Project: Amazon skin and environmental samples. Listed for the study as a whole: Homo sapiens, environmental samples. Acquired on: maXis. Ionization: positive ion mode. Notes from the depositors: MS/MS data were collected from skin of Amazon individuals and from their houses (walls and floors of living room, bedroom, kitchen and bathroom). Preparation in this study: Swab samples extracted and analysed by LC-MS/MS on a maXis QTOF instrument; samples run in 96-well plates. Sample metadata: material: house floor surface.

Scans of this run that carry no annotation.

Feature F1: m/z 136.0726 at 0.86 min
89.019 14
109.062 10
136.073 100

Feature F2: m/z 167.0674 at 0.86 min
114.011 14
120.085 14
125.985 12
138.015 13
143.992 16
149.022 12
149.126 15
151.092 14
162.010 11
167.068 100

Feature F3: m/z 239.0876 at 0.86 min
80.944 11
133.087 11
158.084 14
179.052 10
181.081 17
183.100 12
199.103 10
203.038 11
223.094 15
239.087 100

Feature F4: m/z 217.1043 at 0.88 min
85.021 9
120.091 8
143.104 8
154.993 8
158.012 7
165.095 7
171.090 8
181.082 9
199.090 9
217.105 100

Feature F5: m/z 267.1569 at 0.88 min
89.922 10
133.104 10
151.111 9
186.111 10
201.096 9
231.171 10
249.142 14
251.086 15
265.143 17
267.156 100

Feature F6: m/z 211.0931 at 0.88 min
95.048 20
130.089 17
131.045 17
151.116 18
164.107 21
175.142 21
180.096 26
193.124 36
193.158 20
211.095 100

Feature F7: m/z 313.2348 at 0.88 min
154.053 12
169.044 11
181.078 11
199.091 12
223.109 15
254.020 12
254.107 24
257.135 23
292.743 12
313.235 100

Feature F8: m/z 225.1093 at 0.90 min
86.057 12
113.962 13
150.094 13
183.100 16
184.990 13
188.034 14
207.099 15
207.133 13
207.172 12
225.110 100

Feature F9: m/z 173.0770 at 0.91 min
87.040 23
99.047 29
113.009 25
119.087 29
129.021 27
137.053 26
139.080 22
155.105 88
156.113 30
173.078 100

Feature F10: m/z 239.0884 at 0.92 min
95.051 22
117.071 19
137.085 15
171.040 20
181.080 16
181.120 20
196.129 23
197.119 15
199.094 16
239.087 100

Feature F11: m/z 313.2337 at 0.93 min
96.087 10
169.088 10
183.100 12
199.086 8
255.131 8
271.053 8
273.004 10
293.219 9
311.185 12
313.234 100

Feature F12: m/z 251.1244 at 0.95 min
98.978 17
109.100 13
137.076 12
183.099 25
193.078 15
209.111 12
213.030 11
228.116 11
235.106 12
251.123 100

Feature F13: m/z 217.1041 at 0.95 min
109.102 12
119.087 11
121.065 15
139.080 12
155.067 12
155.111 16
173.085 11
176.100 12
181.122 13
217.105 100

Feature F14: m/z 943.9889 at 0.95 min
183.100 15
203.061 14
241.118 15
285.132 15
365.107 22
381.186 14
466.859 17
701.162 13
712.558 14
943.990 100

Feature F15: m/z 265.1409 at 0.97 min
91.053 10
153.052 14
205.029 10
207.104 15
212.993 12
219.135 11
223.093 11
224.096 11
255.061 12
265.141 100

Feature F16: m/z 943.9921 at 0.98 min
102.101 15
184.102 13
221.056 11
328.961 14
362.044 13
480.863 13
501.136 13
858.152 14
926.714 12
943.994 100

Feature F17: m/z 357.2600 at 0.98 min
157.084 24
167.062 12
183.097 33
197.079 16
200.229 10
226.103 10
247.095 11
299.142 10
355.279 26
357.261 100

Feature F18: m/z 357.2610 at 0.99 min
164.929 18
183.098 41
195.096 17
197.078 24
197.116 17
201.102 17
225.115 19
227.049 18
355.278 47
357.264 100

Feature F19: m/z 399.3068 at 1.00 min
183.094 47
224.245 32
225.113 34
229.106 34
239.086 72
240.098 32
241.104 28
269.139 28
361.055 41
399.306 100

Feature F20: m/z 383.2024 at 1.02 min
183.100 89
184.102 46
191.067 46
203.048 45
223.094 100
225.106 70
253.119 50
291.058 45
325.150 77
340.242 44

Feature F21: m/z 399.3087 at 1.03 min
183.100 21
203.049 17
217.051 16
221.077 18
223.097 19
229.100 17
239.088 26
265.141 17
300.174 16
399.309 100

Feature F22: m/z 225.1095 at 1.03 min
109.097 11
135.118 9
182.989 10
183.099 15
194.060 10
206.072 11
207.063 11
207.138 9
223.100 9
225.110 100

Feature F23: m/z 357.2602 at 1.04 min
80.949 15
130.082 15
183.097 43
195.064 13
197.074 13
199.094 17
224.105 16
337.234 13
355.282 30
357.259 100

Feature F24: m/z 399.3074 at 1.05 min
183.097 37
187.024 21
199.099 20
212.094 22
223.086 32
227.127 21
239.092 54
241.063 25
299.163 20
399.307 100

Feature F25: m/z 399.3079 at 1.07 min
181.045 19
183.098 25
203.075 20
213.121 18
223.091 37
239.090 47
243.011 18
372.115 19
397.318 20
399.307 100

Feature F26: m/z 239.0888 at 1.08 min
80.948 15
85.102 13
109.100 19
166.087 12
173.085 14
179.123 14
183.099 13
195.103 12
208.118 12
239.089 100

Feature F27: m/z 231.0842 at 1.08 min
109.102 14
132.103 15
151.075 14
154.088 15
155.067 14
155.114 18
168.082 17
171.103 14
179.116 17
231.087 100

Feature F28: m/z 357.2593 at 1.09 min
146.109 16
177.050 17
181.088 20
183.102 24
184.102 16
200.044 15
225.111 27
245.037 16
355.278 51
357.261 100

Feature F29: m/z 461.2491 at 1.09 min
183.098 90
184.105 32
223.091 27
233.059 34
254.110 33
272.866 33
283.149 50
293.103 29
301.140 100
423.339 30

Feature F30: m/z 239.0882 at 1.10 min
87.044 11
113.094 10
114.973 11
138.132 10
179.063 9
181.082 18
183.098 16
220.084 10
223.145 10
239.089 100

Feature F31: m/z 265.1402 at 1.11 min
136.072 20
147.075 18
157.056 20
172.132 20
203.047 20
205.043 20
225.043 20
249.198 19
263.103 26
265.141 100

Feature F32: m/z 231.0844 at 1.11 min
101.001 15
109.065 22
111.046 15
125.092 16
153.050 15
172.095 19
175.030 16
183.049 18
197.119 17
231.083 100

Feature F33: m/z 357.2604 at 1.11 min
165.023 17
169.065 17
183.098 32
184.099 29
198.058 16
203.030 26
217.963 21
325.968 22
355.285 28
357.262 100

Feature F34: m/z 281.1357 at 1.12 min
105.068 27
111.120 33
136.072 29
141.092 31
149.022 100
174.054 28
205.083 30
207.089 29
223.097 47
281.137 100

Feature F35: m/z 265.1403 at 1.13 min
85.099 9
117.084 11
119.087 11
127.077 9
137.132 9
140.043 10
156.108 8
207.099 11
251.953 9
265.140 100

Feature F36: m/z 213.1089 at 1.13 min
107.087 19
111.038 18
153.107 27
154.091 20
168.951 18
171.009 18
177.065 18
192.077 19
195.099 26
213.110 100

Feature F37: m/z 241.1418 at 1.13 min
86.029 21
181.084 22
182.108 21
183.098 100
183.178 26
194.085 25
203.030 19
205.126 20
222.068 23
223.095 21

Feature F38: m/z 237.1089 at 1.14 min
80.946 24
153.088 23
175.108 25
190.125 31
195.096 30
197.049 25
219.053 21
221.074 25
221.186 25
237.108 100

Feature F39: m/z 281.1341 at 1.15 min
80.947 21
112.077 26
136.073 23
149.024 42
150.027 31
155.111 29
167.070 25
178.096 22
241.220 23
281.135 100

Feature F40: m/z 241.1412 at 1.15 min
137.094 31
180.965 32
181.085 30
181.125 29
183.099 72
201.187 28
203.030 36
223.100 32
223.133 34
241.143 100

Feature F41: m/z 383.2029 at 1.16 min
183.099 100
184.099 33
195.064 34
210.119 34
211.094 53
221.076 72
223.092 51
225.074 40
225.108 69
381.147 41

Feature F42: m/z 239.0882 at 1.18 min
80.948 18
95.085 17
115.058 17
141.085 19
172.103 17
177.163 17
178.037 21
181.084 30
193.095 17
239.087 100

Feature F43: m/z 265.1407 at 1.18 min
95.048 11
136.077 12
149.138 13
155.094 13
205.120 11
225.963 11
246.046 12
247.132 13
249.146 15
265.141 100

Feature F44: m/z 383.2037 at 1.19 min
183.099 32
200.097 32
208.896 30
221.073 31
223.086 100
223.107 31
223.133 29
225.109 73
270.216 28
272.112 33

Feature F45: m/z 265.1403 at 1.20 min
136.072 7
147.058 7
184.990 7
188.140 7
209.119 10
221.159 8
229.073 8
249.143 7
263.126 9
265.142 100

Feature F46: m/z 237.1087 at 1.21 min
95.085 48
149.058 54
156.996 40
161.091 36
177.078 41
197.115 39
219.100 48
220.134 43
221.153 35
237.110 100

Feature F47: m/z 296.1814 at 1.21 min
109.064 20
114.090 16
123.079 17
181.081 20
183.098 100
183.148 18
195.100 20
232.989 19
257.251 30
273.060 16

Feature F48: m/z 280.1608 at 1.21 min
127.079 15
149.022 100
151.041 14
195.097 12
201.130 13
205.085 16
211.050 15
235.090 12
239.092 19
240.101 12

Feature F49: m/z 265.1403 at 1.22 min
93.073 12
149.028 13
154.076 12
187.059 12
189.134 14
193.061 13
223.091 17
227.061 12
249.141 15
265.140 100

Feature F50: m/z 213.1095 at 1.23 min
107.086 15
125.986 35
153.054 23
155.109 16
165.851 21
172.959 15
179.078 17
195.060 15
195.102 20
213.108 100

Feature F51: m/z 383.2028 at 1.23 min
160.153 24
181.086 30
183.097 100
209.116 25
221.078 32
223.094 62
225.073 28
225.106 74
239.090 29
321.197 33

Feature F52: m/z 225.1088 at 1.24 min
81.070 8
127.075 9
127.107 7
131.086 8
142.961 8
147.118 12
156.944 7
170.062 8
183.098 16
225.110 100

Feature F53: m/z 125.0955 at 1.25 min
81.066 22
91.053 23
102.967 27
107.084 63
125.093 100

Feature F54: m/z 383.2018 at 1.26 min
93.071 23
157.101 24
167.108 39
183.097 86
203.050 24
213.109 23
222.079 23
223.091 43
223.123 24
225.108 100

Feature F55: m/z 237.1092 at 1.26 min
80.946 24
82.027 18
85.030 26
97.060 21
113.056 21
119.082 17
152.051 16
162.089 24
195.097 25
237.111 100

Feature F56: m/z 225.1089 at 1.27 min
85.026 7
114.091 6
161.134 6
166.978 7
183.097 10
203.106 8
207.064 9
207.133 9
212.155 6
225.109 100

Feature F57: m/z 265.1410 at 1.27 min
90.975 15
99.049 15
131.009 18
177.150 17
184.990 15
195.111 15
207.141 20
249.148 23
263.132 17
265.141 100

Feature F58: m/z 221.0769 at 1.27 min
87.042 26
91.053 31
133.099 29
159.101 27
176.045 38
178.113 29
181.082 46
196.985 36
209.085 29
221.077 100

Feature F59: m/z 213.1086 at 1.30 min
99.042 51
114.094 28
117.069 36
131.091 35
133.099 30
155.111 30
177.092 31
181.093 30
195.097 30
213.108 100

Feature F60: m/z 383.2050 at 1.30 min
97.993 31
99.079 26
183.100 75
184.101 37
199.094 43
223.091 89
224.092 28
225.110 100
225.151 28
226.111 30

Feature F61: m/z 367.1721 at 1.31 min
155.077 30
183.099 100
207.102 33
212.092 28
221.084 26
266.069 26
285.324 36
365.111 50
365.189 32
365.221 26

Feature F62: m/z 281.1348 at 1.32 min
99.041 20
107.082 20
149.022 60
150.022 32
179.071 21
194.071 24
197.191 20
265.093 20
271.705 22
281.134 100

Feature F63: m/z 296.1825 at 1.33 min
85.106 13
103.074 11
119.091 14
133.104 11
149.023 13
158.097 11
183.098 100
184.102 18
239.088 11
279.135 11

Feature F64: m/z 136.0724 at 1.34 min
89.023 13
91.049 11
93.071 12
109.064 11
117.071 13
134.039 13
136.073 100

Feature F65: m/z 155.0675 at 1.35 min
95.048 21
97.062 32
114.064 28
114.095 25
121.063 22
132.051 30
137.025 23
137.094 61
144.050 25
155.070 100

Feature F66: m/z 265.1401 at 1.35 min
109.044 21
153.050 25
189.088 19
191.108 17
205.128 17
206.975 16
217.118 16
242.070 16
255.119 16
265.141 100

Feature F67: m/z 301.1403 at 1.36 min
102.089 12
109.102 11
187.114 12
189.044 11
202.110 10
222.231 11
237.009 12
275.107 10
299.187 10
301.142 100

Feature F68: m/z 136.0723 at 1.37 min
91.051 11
97.995 6
109.064 17
117.069 15
118.935 9
136.073 100

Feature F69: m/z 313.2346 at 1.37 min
85.104 8
123.081 17
181.082 12
183.098 46
199.058 8
199.098 20
217.080 15
241.131 9
311.300 9
313.235 100

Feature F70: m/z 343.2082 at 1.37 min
180.086 6
181.082 12
183.098 100
184.101 18
203.083 5
209.097 6
212.103 7
261.127 5
301.137 16
324.100 5

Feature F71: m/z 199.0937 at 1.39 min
93.067 14
95.048 12
99.040 13
115.075 12
135.084 16
153.088 13
163.072 12
180.147 12
181.084 16
199.093 100

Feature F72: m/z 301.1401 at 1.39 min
102.089 9
183.101 19
195.070 11
225.118 9
245.030 10
261.082 10
267.189 9
283.145 9
292.209 9
301.139 100

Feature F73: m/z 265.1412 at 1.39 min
109.102 20
125.101 13
134.970 13
153.051 26
176.072 14
183.102 22
191.111 13
205.133 14
249.146 16
265.139 100

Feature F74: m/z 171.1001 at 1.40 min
91.059 52
107.085 73
109.065 45
111.046 49
111.088 47
117.039 49
125.117 47
143.002 45
153.088 64
171.100 100

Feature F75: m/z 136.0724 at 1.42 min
99.041 16
107.014 16
109.062 17
117.088 17
127.090 18
136.071 100

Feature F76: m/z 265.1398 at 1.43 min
153.050 28
173.098 18
180.091 19
185.136 20
187.132 18
201.000 20
204.101 24
223.095 24
225.028 18
265.140 100

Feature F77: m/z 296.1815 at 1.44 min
149.138 11
173.129 10
176.053 11
183.099 100
184.104 19
195.166 10
257.239 20
259.205 19
271.066 10
277.175 10

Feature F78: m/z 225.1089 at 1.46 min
99.080 10
135.123 13
139.040 9
147.048 9
165.084 9
183.099 22
191.141 10
207.138 25
209.147 12
225.109 100

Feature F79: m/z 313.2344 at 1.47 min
100.074 8
153.051 8
158.933 11
183.098 27
184.100 14
195.003 10
245.061 10
253.090 9
311.143 12
313.233 100

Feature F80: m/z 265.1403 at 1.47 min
125.057 23
132.980 23
185.009 20
197.107 21
198.099 20
207.098 26
231.174 20
249.184 23
254.075 20
265.138 100

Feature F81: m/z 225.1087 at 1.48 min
109.100 11
121.102 11
123.115 18
127.111 12
133.111 11
167.104 14
173.127 11
207.136 16
223.096 11
225.110 100

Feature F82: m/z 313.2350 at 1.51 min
109.103 10
153.048 14
154.056 9
180.083 10
183.098 62
197.149 8
201.240 10
223.091 10
277.172 8
313.234 100

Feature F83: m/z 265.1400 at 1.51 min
109.062 19
113.100 21
139.073 35
179.102 19
223.094 19
225.114 20
241.066 24
243.061 20
247.171 27
265.142 100

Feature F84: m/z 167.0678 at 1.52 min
84.960 51
108.101 44
113.060 43
116.968 49
125.987 100
127.052 48
139.982 43
143.994 56
149.975 57
167.067 71

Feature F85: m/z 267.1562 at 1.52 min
95.052 19
99.042 19
107.089 22
145.103 19
157.066 18
204.076 22
207.025 19
207.141 18
249.126 18
267.156 100

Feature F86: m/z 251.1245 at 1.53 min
133.083 20
151.107 18
170.082 18
187.078 19
196.095 17
233.068 19
235.051 17
235.093 19
235.173 19
251.123 100

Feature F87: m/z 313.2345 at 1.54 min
126.099 11
155.069 12
175.029 9
181.031 10
183.099 42
245.068 11
253.103 10
277.222 11
294.088 10
313.233 100

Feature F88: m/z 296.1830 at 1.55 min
136.074 7
153.052 8
156.146 7
177.160 7
183.097 100
184.099 11
221.985 8
251.001 8
259.103 7
274.086 8

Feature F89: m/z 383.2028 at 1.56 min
155.072 14
183.097 100
195.069 13
204.059 12
213.110 13
221.077 12
223.093 73
223.135 19
224.101 16
225.110 52

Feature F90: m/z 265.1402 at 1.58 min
147.120 23
162.074 24
195.097 21
205.091 33
231.102 24
235.133 21
242.079 34
246.102 22
249.144 32
265.140 100

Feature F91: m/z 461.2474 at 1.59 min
168.066 18
175.078 24
183.100 65
195.069 21
273.112 21
279.128 20
301.138 100
303.164 21
346.093 19
349.204 21

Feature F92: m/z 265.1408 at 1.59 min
109.102 14
118.998 12
119.087 12
136.072 16
153.058 12
185.115 12
227.133 14
244.020 15
246.960 12
265.139 100

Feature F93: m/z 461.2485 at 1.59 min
179.068 20
183.097 100
184.101 24
207.103 21
221.082 20
231.014 19
283.055 22
301.140 82
302.140 39
375.131 21

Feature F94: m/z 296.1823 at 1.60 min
116.069 9
137.076 9
181.086 12
183.098 100
184.099 19
191.028 9
233.146 11
239.236 15
257.243 9
276.977 9

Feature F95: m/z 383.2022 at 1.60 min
120.990 25
171.098 31
183.099 89
184.103 35
223.093 100
224.103 31
225.077 48
225.108 67
226.076 23
253.125 24

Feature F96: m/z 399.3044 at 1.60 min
183.098 64
185.104 20
194.077 19
213.111 28
225.112 24
225.146 19
239.088 45
239.120 31
241.139 41
399.307 100

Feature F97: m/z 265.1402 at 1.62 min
85.065 10
99.041 17
105.068 11
113.140 11
114.056 10
136.073 11
200.094 12
225.112 12
260.103 11
265.140 100

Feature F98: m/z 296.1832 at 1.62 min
85.025 7
114.096 8
135.114 8
136.075 9
164.064 7
169.153 8
179.073 7
183.098 100
184.104 15
217.115 8

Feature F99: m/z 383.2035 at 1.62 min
163.113 23
165.095 27
183.099 91
184.099 22
209.090 23
223.093 100
224.095 31
225.110 94
226.109 34
248.121 23

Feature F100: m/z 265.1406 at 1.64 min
166.103 16
170.080 15
172.090 13
180.094 15
183.094 12
223.097 33
249.114 13
249.153 16
253.011 13
265.141 100

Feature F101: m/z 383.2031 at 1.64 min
80.950 17
120.982 13
183.098 100
184.105 13
223.094 72
224.100 14
225.075 13
225.110 76
235.063 14
293.093 16

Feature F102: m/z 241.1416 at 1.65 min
95.050 55
113.098 53
155.107 57
163.071 68
165.123 53
179.105 64
183.073 62
183.100 100
207.139 72
241.141 96

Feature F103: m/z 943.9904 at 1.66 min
183.094 24
239.079 25
297.137 32
337.205 18
375.128 23
399.819 19
422.885 24
501.152 22
706.062 21
943.999 100

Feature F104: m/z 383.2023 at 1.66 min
114.094 14
171.066 12
183.100 47
221.080 18
223.093 78
224.097 18
225.108 100
234.119 13
313.201 13
381.229 13

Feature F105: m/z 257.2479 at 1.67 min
85.030 48
99.082 42
109.064 39
111.079 47
165.087 39
174.046 48
179.108 47
205.117 41
237.073 54
257.245 100

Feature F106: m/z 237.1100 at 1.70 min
137.129 36
139.033 41
143.107 36
150.094 51
161.091 39
163.073 34
179.068 40
186.106 38
195.100 38
237.113 100

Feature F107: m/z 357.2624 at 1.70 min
183.099 48
184.101 28
185.120 18
196.109 18
199.096 37
203.174 17
240.126 17
355.166 16
355.282 41
357.260 100

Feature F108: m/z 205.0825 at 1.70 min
87.041 70
114.094 85
123.079 76
141.092 74
162.092 81
166.098 78
171.103 80
187.095 100
188.064 91
205.083 93

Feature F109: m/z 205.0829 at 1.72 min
94.073 39
123.119 41
141.094 47
147.038 33
151.075 44
171.103 33
176.051 47
176.083 36
183.065 38
205.085 100

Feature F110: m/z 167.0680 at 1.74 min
96.087 59
109.065 50
121.061 76
125.993 73
133.106 55
145.039 55
146.189 55
149.023 90
157.039 68
167.071 100

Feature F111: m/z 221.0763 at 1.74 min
94.025 22
97.060 31
121.061 25
121.104 30
127.077 30
143.107 34
180.999 31
181.081 30
182.060 24
221.080 100

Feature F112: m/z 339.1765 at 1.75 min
133.101 14
138.092 18
179.067 32
181.083 45
183.098 100
215.093 14
225.113 39
227.169 15
265.103 17
337.102 14

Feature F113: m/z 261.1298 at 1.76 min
155.037 8
167.103 7
175.079 9
179.060 8
183.105 8
191.081 9
191.221 7
242.126 7
244.993 9
261.130 100

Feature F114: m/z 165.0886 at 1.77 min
93.071 15
107.050 19
109.064 18
124.069 13
141.977 14
146.995 11
149.022 10
149.058 12
165.092 100

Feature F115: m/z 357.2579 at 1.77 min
155.032 15
178.085 16
183.098 84
195.070 15
195.100 16
197.078 16
297.051 25
339.109 18
355.281 49
357.258 100

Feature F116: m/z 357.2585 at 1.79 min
113.058 16
141.097 26
180.076 17
183.100 46
184.103 20
195.100 22
199.092 26
355.174 17
355.280 49
357.261 100

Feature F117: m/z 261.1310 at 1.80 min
109.069 7
115.073 6
141.092 6
141.113 8
179.057 7
183.107 13
221.076 13
229.127 8
242.178 7
261.129 100

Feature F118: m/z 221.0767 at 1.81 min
99.080 51
127.110 49
132.962 47
179.073 56
181.083 60
191.108 46
197.074 44
199.083 63
203.095 46
221.076 100
